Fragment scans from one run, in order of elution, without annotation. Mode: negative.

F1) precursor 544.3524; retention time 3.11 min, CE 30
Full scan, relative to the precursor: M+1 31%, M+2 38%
[494.361, 100]
[492.341, 2]
[405.270, 1]
[480.313, 1]

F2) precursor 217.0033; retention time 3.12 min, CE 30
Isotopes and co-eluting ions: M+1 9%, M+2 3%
[59.014, 100]
[156.981, 16]
[129.024, 2]
[112.991, 1]

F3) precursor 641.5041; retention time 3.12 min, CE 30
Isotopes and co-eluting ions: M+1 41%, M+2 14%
[641.505, 100]
[124.016, 1]

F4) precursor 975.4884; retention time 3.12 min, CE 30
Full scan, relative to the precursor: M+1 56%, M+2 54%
[975.493, 100]
[480.310, 11]
[939.521, 3]
[921.499, 3]
[466.332, 2]
[881.472, 2]
[903.503, 1]
[881.441, 1]

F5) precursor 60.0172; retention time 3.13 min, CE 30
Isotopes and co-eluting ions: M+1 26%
[59.986, 100]

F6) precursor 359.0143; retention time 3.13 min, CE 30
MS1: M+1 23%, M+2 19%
[217.000, 100]
[59.014, 28]
[201.026, 26]
[173.014, 19]
[217.022, 11]
[299.024, 10]
[161.020, 8]
[156.975, 7]
[133.038, 7]
[135.006, 5]

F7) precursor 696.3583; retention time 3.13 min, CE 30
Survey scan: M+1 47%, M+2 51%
[201.024, 100]
[466.331, 42]
[562.282, 10]
[562.307, 9]
[517.249, 4]
[517.216, 3]
[377.251, 3]
[502.260, 2]
[491.213, 1]

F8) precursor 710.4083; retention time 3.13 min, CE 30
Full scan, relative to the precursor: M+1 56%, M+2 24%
[201.024, 100]
[576.350, 17]
[531.293, 4]
[591.295, 2]
[578.284, 2]
[59.014, 1]
[157.034, 1]

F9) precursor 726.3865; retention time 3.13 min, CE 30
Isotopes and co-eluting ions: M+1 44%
[217.003, 100]
[641.499, 2]
[667.289, 2]
[172.996, 1]

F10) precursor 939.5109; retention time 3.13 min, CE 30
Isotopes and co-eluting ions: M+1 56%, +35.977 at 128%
[921.507, 100]
[881.472, 78]
[939.514, 58]
[903.493, 12]
[615.303, 4]
[863.456, 4]
[903.526, 3]
[667.339, 3]
[863.432, 2]
[707.362, 2]

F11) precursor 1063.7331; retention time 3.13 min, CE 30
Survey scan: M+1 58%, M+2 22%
[554.350, 100]
[568.396, 80]
[480.310, 36]
[494.359, 21]
[1063.741, 9]
[989.701, 7]
[989.660, 2]
[881.488, 2]
[918.635, 1]
[921.503, 1]

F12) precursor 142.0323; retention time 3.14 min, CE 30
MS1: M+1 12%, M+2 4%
[59.015, 100]
[60.019, 92]

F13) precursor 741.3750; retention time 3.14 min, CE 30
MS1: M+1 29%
[480.302, 100]
[246.044, 64]
[168.066, 54]
[202.057, 49]
[741.373, 44]
[217.005, 11]
[255.228, 10]
[494.360, 9]
[142.033, 8]
[528.309, 7]

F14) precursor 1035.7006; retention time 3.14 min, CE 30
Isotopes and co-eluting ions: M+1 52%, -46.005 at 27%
[554.346, 100]
[540.365, 61]
[480.309, 33]
[466.322, 14]
[961.651, 6]
[881.449, 2]
[921.496, 2]
[540.315, 1]

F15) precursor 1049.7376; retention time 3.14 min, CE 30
[554.346, 100]
[568.400, 84]
[540.366, 74]
[494.362, 31]
[480.312, 30]
[466.326, 21]
[975.725, 10]
[975.690, 5]
[1049.726, 4]
[567.390, 3]

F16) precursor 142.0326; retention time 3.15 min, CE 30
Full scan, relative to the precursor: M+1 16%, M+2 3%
[59.014, 100]
[73.012, 34]

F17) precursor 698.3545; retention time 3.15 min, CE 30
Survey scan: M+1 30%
[217.002, 100]
[203.022, 4]
[564.296, 2]
[637.239, 1]

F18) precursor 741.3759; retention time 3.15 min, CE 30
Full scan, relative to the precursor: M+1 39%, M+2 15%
[480.303, 100]
[202.051, 68]
[168.067, 36]
[246.046, 34]
[741.372, 32]
[138.057, 13]
[217.002, 13]
[255.233, 5]
[142.033, 5]
[120.049, 3]

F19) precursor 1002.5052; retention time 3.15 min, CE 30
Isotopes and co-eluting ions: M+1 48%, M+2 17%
[1002.507, 100]
[61.988, 9]
[942.517, 3]
[924.509, 2]
[942.536, 2]
[884.485, 1]
[741.398, 1]
[999.307, 1]
[493.323, 1]

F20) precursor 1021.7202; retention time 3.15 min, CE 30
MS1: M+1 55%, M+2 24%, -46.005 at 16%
[540.363, 100]
[466.332, 34]
[1021.720, 6]
[947.680, 2]
[1002.514, 2]

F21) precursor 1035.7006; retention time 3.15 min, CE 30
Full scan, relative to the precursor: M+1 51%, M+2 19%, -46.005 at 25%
[554.344, 100]
[540.366, 80]
[480.311, 29]
[466.328, 25]
[961.663, 13]
[1035.704, 4]
[1021.650, 2]

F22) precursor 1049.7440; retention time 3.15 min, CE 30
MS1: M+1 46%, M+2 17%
[568.396, 100]
[540.367, 92]
[554.348, 39]
[494.362, 24]
[466.329, 18]
[480.307, 14]
[975.722, 10]
[1049.757, 5]
[902.659, 5]
[541.371, 5]

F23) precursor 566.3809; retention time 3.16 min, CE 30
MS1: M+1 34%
[492.345, 100]

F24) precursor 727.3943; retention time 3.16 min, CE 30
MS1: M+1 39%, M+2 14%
[466.327, 100]
[168.066, 72]
[202.054, 45]
[246.044, 44]
[494.360, 43]
[727.397, 27]
[480.304, 11]
[217.003, 9]
[138.055, 9]
[142.032, 6]

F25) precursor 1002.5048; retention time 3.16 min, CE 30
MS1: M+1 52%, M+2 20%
[1002.509, 100]
[61.989, 7]
[924.512, 2]
[942.518, 2]
[884.482, 2]
[939.503, 2]
[999.324, 1]
[924.457, 1]
[922.507, 1]

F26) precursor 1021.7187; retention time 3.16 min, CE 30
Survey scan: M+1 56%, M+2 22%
[540.368, 100]
[466.329, 34]
[947.689, 4]
[1021.723, 3]
[1002.508, 1]

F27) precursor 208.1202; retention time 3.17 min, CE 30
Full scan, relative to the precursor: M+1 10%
[42.000, 100]
[45.994, 87]
[52.020, 28]

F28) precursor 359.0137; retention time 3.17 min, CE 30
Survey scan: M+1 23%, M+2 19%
[217.002, 100]
[173.012, 33]
[59.014, 32]
[201.026, 21]
[112.017, 5]
[157.034, 4]
[174.995, 3]
[131.087, 3]

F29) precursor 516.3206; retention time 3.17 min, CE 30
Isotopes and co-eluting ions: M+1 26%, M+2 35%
[466.331, 100]
[283.263, 2]
[480.308, 1]

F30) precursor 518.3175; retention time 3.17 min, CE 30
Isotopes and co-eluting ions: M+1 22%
[466.330, 100]
[468.330, 8]
[377.245, 2]
[467.329, 2]
[466.401, 1]

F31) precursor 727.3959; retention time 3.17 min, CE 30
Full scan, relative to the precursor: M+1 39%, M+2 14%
[466.331, 100]
[168.066, 55]
[246.043, 49]
[202.052, 41]
[727.395, 24]
[138.054, 7]
[480.303, 7]
[142.036, 6]
[217.003, 2]
[142.024, 2]

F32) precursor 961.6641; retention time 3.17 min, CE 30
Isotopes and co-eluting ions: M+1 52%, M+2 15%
[480.311, 100]
[961.668, 16]
[466.333, 2]
[876.633, 2]
[876.599, 2]
[283.264, 2]
[478.290, 1]

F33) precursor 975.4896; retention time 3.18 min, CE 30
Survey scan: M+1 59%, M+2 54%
[975.494, 100]
[939.511, 3]
[921.509, 3]
[881.469, 2]
[480.309, 1]
[494.364, 1]
[903.505, 1]
[466.325, 1]

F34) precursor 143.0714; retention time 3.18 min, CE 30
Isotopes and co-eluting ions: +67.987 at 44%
[59.014, 100]

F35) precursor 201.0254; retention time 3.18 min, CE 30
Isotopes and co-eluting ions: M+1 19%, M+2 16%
[59.014, 100]
[157.036, 1]

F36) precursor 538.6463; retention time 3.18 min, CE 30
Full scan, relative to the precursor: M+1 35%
[464.310, 100]
[468.337, 7]
[240.136, 2]
[488.324, 2]
[465.359, 1]

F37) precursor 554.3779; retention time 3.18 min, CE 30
[480.314, 100]
[255.232, 59]
[480.339, 56]
[466.328, 3]
[224.066, 2]
[480.386, 1]
[391.256, 1]
[59.013, 1]
[480.418, 1]
[242.078, 1]

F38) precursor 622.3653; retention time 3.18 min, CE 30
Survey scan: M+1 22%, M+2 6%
[141.017, 100]
[548.322, 61]
[562.285, 21]
[503.258, 8]
[59.015, 8]
[622.358, 7]
[466.327, 5]
[563.286, 2]
[255.240, 2]
[562.345, 2]

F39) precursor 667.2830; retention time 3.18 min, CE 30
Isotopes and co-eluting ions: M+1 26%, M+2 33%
[587.283, 100]
[631.310, 16]
[569.270, 3]
[640.383, 2]
[531.174, 2]
[640.342, 2]
[640.359, 2]
[631.411, 1]

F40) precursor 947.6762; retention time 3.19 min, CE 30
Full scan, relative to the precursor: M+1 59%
[466.330, 100]
[947.687, 32]
[465.322, 1]
[464.309, 1]

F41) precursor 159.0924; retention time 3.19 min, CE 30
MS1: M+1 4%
[59.016, 100]

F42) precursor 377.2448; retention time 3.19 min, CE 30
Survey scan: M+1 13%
[377.246, 100]
[134.987, 5]
[78.956, 4]
[217.002, 3]
[112.036, 1]
[78.963, 1]

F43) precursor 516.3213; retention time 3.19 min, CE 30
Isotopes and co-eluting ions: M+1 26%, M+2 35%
[466.329, 100]
[377.240, 1]

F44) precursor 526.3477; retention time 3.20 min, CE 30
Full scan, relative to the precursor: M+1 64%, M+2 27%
[466.331, 100]
[452.282, 21]
[227.202, 13]
[452.313, 8]

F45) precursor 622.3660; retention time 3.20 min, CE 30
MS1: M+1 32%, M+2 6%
[141.016, 100]
[548.320, 55]
[562.290, 20]
[466.331, 11]
[503.259, 7]
[59.013, 7]
[237.985, 4]
[250.035, 3]
[446.266, 2]
[562.251, 1]

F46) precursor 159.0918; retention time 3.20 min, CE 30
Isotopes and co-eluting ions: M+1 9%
[59.015, 100]
[97.032, 44]
[130.068, 20]

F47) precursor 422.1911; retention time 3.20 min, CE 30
[392.180, 100]
[422.191, 67]
[378.245, 50]
[146.058, 30]
[360.200, 30]
[212.136, 26]
[342.191, 25]
[104.031, 23]
[200.146, 13]
[164.070, 11]

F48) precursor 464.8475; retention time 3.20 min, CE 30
[403.263, 100]
[404.260, 55]
[140.011, 42]
[385.254, 26]
[399.262, 21]
[78.959, 20]
[196.041, 12]
[422.278, 11]
[429.271, 10]

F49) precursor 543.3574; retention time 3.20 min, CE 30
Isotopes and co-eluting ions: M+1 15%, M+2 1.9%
[469.338, 100]
[466.331, 68]
[481.348, 23]
[468.337, 23]
[396.257, 21]
[422.278, 16]
[467.329, 16]
[61.989, 15]
[395.254, 7]
[405.286, 6]

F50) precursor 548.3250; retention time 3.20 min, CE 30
[466.327, 100]
[548.318, 58]
[469.339, 8]
[518.258, 7]
[530.268, 5]
[162.967, 4]
[504.289, 3]
[464.854, 3]
[140.015, 2]
[222.003, 2]

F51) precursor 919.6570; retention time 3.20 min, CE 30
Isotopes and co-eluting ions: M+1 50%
[438.300, 100]
[919.657, 17]
[438.370, 2]
[466.331, 1]
[438.406, 1]

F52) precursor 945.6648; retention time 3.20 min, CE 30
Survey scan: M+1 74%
[464.313, 100]
[945.676, 19]
[921.515, 9]
[881.473, 6]
[466.328, 4]
[939.558, 3]
[939.485, 2]
[939.511, 1]
[462.843, 1]

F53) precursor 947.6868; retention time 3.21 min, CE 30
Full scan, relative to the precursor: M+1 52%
[466.331, 100]
[947.687, 29]

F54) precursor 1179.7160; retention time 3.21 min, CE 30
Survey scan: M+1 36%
[217.002, 100]
[1179.718, 94]
[466.331, 77]
[1119.709, 76]
[698.332, 51]
[947.690, 42]
[698.377, 38]
[1119.674, 24]
[217.059, 21]
[974.589, 5]

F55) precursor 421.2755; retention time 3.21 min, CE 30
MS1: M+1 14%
[377.250, 100]
[421.275, 56]
[78.961, 5]

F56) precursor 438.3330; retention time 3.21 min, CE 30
[377.246, 100]
[140.011, 49]
[78.959, 19]
[395.255, 7]

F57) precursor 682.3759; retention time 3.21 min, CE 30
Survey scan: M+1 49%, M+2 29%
[201.026, 100]
[548.326, 13]
[438.295, 4]
[503.257, 2]

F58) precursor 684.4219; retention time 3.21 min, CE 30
[203.022, 100]
[640.405, 28]
[201.022, 24]
[202.028, 20]
[550.316, 14]
[467.322, 8]
[624.333, 6]
[202.990, 5]
[59.015, 4]
[550.339, 4]

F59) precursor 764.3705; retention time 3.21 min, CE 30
[690.323, 100]
[690.354, 63]
[283.027, 31]
[682.273, 18]
[630.320, 14]
[201.017, 10]
[548.335, 10]
[201.031, 9]
[704.288, 7]
[519.247, 6]

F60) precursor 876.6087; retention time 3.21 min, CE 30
[395.253, 100]
[876.609, 28]
[395.267, 15]
[690.331, 11]

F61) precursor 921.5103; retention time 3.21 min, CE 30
[921.505, 100]
[903.479, 30]
[903.508, 14]
[438.295, 10]
[439.307, 7]
[440.310, 4]
[439.283, 4]
[454.276, 3]
[395.275, 3]
[667.342, 2]

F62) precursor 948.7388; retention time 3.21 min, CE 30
[466.329, 100]
[467.334, 96]
[921.496, 3]
[480.350, 1]

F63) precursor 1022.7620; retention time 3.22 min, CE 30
[541.367, 100]
[540.369, 80]
[466.334, 51]
[467.330, 31]
[948.686, 12]
[962.508, 3]
[540.327, 2]
[467.420, 2]
[466.368, 2]
[1022.752, 2]

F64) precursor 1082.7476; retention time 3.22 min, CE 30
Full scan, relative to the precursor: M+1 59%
[1082.757, 100]
[1022.486, 5]
[904.476, 3]
[1022.779, 2]
[962.480, 1]
[541.366, 1]

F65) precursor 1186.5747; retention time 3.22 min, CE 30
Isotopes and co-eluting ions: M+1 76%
[1186.570, 100]
[1082.772, 7]
[939.545, 6]
[939.479, 4]
[246.036, 3]
[939.517, 1]

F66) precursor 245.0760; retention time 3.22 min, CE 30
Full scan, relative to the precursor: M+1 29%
[127.056, 100]

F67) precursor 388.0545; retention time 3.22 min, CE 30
[222.026, 100]
[220.055, 38]
[220.044, 31]
[268.011, 30]
[138.059, 27]
[250.060, 22]
[224.022, 21]
[59.017, 18]
[282.049, 8]
[61.992, 4]

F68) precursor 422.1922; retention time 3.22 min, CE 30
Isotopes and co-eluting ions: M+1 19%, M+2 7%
[392.169, 100]
[342.199, 36]
[287.974, 33]
[288.156, 26]
[146.060, 19]
[422.199, 16]
[141.101, 9]
[225.000, 6]

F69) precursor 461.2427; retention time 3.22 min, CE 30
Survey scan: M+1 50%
[417.224, 100]
[431.234, 94]
[303.033, 38]
[417.205, 33]
[425.304, 30]
[423.203, 30]
[255.241, 17]
[417.187, 15]
[148.044, 7]

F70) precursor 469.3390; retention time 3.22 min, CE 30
[469.337, 100]
[433.242, 13]
[408.293, 7]
[254.210, 5]
[141.010, 3]
[140.009, 3]
[406.163, 2]
[142.013, 2]
[78.965, 2]
[254.224, 2]

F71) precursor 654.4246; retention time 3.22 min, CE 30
[654.423, 100]
[610.236, 5]
[61.988, 4]
[201.029, 2]
[580.341, 2]

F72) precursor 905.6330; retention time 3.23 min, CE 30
[466.329, 100]
[438.297, 88]
[466.291, 8]
[466.370, 2]

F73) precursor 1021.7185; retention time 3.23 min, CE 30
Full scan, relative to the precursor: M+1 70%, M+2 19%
[540.369, 100]
[466.321, 17]
[1021.731, 7]
[903.458, 7]
[947.705, 5]
[61.988, 3]
[961.490, 2]

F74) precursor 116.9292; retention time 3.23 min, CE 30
[99.927, 100]

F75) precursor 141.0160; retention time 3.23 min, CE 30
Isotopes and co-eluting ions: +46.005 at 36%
[59.014, 100]

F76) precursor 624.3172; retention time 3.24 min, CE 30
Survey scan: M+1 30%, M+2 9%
[564.302, 100]
[237.981, 6]
[178.943, 3]
[466.330, 2]
[477.266, 2]
[564.351, 2]
[143.072, 2]
[437.272, 1]
[562.500, 1]

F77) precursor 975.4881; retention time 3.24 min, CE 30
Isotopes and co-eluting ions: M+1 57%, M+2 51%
[975.499, 100]
[939.519, 3]
[881.486, 1]
[881.460, 1]
[921.511, 1]
[564.311, 1]

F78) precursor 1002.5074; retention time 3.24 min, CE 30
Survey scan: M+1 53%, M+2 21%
[1002.515, 100]
[61.990, 4]
[939.511, 2]
[942.555, 1]
[975.527, 1]
[975.484, 1]

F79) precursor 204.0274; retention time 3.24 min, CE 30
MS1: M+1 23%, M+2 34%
[59.015, 100]
[60.020, 48]
[61.990, 45]
[61.017, 27]

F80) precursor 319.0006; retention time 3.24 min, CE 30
[176.967, 100]
[59.015, 69]
[158.959, 38]
[75.009, 26]
[161.008, 19]

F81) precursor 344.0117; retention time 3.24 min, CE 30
[59.014, 100]
[201.024, 94]
[202.026, 64]
[130.086, 27]

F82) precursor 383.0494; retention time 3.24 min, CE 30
[159.012, 100]
[61.993, 71]
[59.014, 9]

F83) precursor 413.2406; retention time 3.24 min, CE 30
[413.237, 100]
[130.088, 31]
[116.077, 21]
[59.014, 15]
[129.071, 13]

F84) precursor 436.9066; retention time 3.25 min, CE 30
[120.013, 100]
[196.038, 51]
[140.010, 43]
[399.271, 36]

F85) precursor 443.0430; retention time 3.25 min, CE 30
[399.252, 100]
[399.278, 50]
[225.053, 40]
[130.092, 33]
[201.023, 25]
[301.030, 25]
[241.037, 22]
[383.066, 21]
[355.269, 13]
[265.142, 6]

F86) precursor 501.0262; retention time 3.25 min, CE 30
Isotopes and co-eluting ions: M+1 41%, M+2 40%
[217.002, 100]
[359.014, 68]
[201.031, 21]
[438.296, 16]
[439.300, 12]
[59.016, 5]
[201.025, 4]

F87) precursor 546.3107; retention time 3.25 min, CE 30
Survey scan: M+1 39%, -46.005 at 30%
[464.317, 100]
[546.311, 60]
[464.338, 11]
[61.988, 6]

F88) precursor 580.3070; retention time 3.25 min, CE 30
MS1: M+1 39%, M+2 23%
[520.291, 100]
[221.996, 1]
[222.013, 1]
[520.362, 1]

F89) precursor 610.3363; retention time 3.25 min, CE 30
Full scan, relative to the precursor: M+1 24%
[550.327, 100]
[536.311, 79]
[363.251, 70]
[610.338, 63]
[522.229, 58]
[530.209, 52]
[325.192, 41]
[520.297, 39]
[550.271, 33]
[491.254, 31]

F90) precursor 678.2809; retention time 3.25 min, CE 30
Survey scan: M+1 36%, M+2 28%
[678.291, 100]
[618.279, 13]
[596.279, 9]
[377.246, 7]
[536.238, 6]
[536.266, 6]
[535.208, 6]
[660.247, 4]
[535.244, 2]
[319.237, 2]

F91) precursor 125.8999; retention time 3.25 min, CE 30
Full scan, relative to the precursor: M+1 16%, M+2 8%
[42.001, 100]

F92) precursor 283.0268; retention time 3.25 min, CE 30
[59.013, 100]
[201.024, 66]
[157.038, 34]

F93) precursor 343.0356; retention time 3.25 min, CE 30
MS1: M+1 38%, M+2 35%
[201.023, 100]
[59.014, 42]
[157.039, 12]

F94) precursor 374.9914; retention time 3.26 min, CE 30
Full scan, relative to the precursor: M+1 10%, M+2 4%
[217.002, 100]
[173.010, 19]
[59.014, 16]
[156.978, 4]
[314.918, 1]

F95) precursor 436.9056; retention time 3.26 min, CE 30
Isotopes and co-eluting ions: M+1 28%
[399.260, 100]
[301.099, 37]
[78.960, 25]
[140.008, 17]

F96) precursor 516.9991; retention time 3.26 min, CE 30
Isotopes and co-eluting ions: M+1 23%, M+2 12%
[217.002, 100]
[374.986, 69]
[467.333, 36]
[375.006, 27]
[480.990, 24]
[468.342, 24]
[359.009, 16]
[61.993, 4]
[201.016, 4]

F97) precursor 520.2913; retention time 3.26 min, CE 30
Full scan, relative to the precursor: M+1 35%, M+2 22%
[438.296, 100]
[520.296, 59]
[222.001, 12]
[377.252, 9]
[484.320, 5]
[436.887, 2]

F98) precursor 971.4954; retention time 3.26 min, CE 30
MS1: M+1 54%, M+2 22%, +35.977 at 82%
[971.501, 100]
[641.326, 50]
[641.302, 21]
[953.494, 20]
[895.439, 20]
[438.297, 7]

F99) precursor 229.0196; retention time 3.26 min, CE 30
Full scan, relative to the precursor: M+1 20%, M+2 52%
[71.013, 100]

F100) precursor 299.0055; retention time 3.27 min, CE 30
[59.014, 100]
[173.013, 65]
[217.000, 26]
[223.021, 17]
[156.982, 13]
[61.988, 12]
[97.031, 8]
[201.029, 7]
[217.007, 6]

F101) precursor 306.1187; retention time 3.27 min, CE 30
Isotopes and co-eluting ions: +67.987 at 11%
[61.989, 100]
[138.061, 90]

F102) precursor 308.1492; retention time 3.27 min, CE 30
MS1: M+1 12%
[122.061, 100]
[61.988, 80]
[72.045, 58]

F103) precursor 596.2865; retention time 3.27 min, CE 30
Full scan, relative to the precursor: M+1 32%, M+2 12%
[536.268, 100]
[237.979, 10]
[178.944, 4]
[522.382, 1]

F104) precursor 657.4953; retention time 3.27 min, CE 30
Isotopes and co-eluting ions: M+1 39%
[657.500, 100]
[124.015, 2]
[536.264, 1]
[655.440, 1]

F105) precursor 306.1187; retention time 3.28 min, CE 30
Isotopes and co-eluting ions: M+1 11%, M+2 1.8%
[109.026, 100]
[95.015, 83]
[155.072, 79]
[61.988, 75]
[138.049, 50]
[199.063, 30]
[59.015, 16]

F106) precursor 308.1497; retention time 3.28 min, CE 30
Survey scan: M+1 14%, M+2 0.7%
[105.069, 100]
[137.098, 91]
[171.119, 51]

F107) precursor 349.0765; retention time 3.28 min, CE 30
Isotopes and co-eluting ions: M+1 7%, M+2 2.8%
[248.980, 100]
[174.016, 77]
[61.987, 7]
[102.031, 6]
[113.997, 5]

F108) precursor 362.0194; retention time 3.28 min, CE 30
[204.034, 100]
[59.018, 54]
[217.004, 21]
[61.991, 11]

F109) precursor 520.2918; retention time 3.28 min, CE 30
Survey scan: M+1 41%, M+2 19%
[520.287, 100]
[438.296, 91]
[222.007, 6]
[460.260, 4]
[162.968, 4]
[140.019, 3]
[78.957, 1]
[221.989, 1]

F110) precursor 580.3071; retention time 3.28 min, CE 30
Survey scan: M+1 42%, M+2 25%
[520.288, 100]
[520.343, 2]

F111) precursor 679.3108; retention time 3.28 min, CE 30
[520.307, 100]
[378.249, 85]

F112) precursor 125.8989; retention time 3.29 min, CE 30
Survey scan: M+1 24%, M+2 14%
[42.000, 100]

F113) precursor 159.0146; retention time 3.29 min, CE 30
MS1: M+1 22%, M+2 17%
[59.015, 100]
[123.904, 30]
[114.930, 18]
[99.922, 17]
[116.932, 15]

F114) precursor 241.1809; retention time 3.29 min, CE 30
[59.014, 100]
[58.835, 40]

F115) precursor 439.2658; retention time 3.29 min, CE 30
[378.249, 100]
[140.011, 42]
[78.959, 20]
[377.241, 11]
[141.016, 8]

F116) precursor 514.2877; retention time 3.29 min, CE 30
[439.299, 100]
[393.238, 40]
[454.248, 27]
[367.242, 10]

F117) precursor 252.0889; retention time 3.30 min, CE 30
[210.123, 100]
[61.990, 48]
[138.105, 36]

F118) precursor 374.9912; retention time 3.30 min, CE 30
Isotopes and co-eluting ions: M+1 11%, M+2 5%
[217.003, 100]
[173.011, 25]
[59.013, 25]
[156.980, 4]

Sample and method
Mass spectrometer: ABI Sciex 6600 TripleTOF
Sample: method: HILIC, negative mode; run type: pooled QC; sample source: holobiont; material: Holobiont; chromatography: HILIC; ACQUITY UPLC BEH Amide (100 x 2.1mm,1.7um)
Study: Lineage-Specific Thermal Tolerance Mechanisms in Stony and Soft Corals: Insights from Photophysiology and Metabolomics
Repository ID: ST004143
